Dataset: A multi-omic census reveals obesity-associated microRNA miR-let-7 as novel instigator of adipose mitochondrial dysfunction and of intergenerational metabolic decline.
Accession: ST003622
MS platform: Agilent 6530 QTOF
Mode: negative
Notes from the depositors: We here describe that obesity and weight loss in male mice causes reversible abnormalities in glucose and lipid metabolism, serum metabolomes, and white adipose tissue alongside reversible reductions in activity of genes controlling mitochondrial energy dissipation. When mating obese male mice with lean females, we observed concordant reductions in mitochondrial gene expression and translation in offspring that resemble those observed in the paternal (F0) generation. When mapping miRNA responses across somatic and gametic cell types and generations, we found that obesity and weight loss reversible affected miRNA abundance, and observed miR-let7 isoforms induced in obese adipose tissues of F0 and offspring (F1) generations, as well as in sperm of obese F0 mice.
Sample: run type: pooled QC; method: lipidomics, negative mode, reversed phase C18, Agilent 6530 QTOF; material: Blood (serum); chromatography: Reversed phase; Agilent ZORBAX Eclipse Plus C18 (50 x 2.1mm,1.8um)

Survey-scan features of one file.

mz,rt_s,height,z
871.692,400,6.8e4,1
953.694,400,1.2e4,1
1035.696,400,5.5e3,1
848.647,400,5.2e3,1
910.660,400,3.4e3,1
798.649,402,5.8e3,1
908.654,403,3.4e3,-
826.678,404,1.6e4,1
794.651,404,7.8e3,1
854.673,404,5.6e3,1
831.667,405,3.8e3,-
670.599,406,4.3e3,1
830.670,407,7.8e3,1
395.393,408,7.1e3,-
730.577,409,7.5e3,1
874.663,412,5.4e3,-
859.690,416,1.0e4,1
579.396,416,4.8e3,-
873.688,417,8.6e3,1
782.653,417,1.2e5,1
842.673,417,9.3e4,1
896.645,417,4.4e4,1
818.629,417,3.7e4,1
924.675,417,2.7e4,1
942.641,417,8.9e3,1
902.694,417,6.9e3,1
828.658,417,6.2e3,1
864.654,417,5.7e3,1
845.654,419,2.1e4,-
814.677,419,6.1e3,1
898.692,421,8.1e3,-
928.708,421,4.3e3,1
854.672,421,3.8e3,-
808.668,422,6.6e4,1
844.655,422,2.5e4,-
922.660,422,2.4e4,1
846.650,422,1.6e4,1
950.691,422,1.4e4,1
868.689,422,5.0e4,1
802.577,422,8.8e3,1
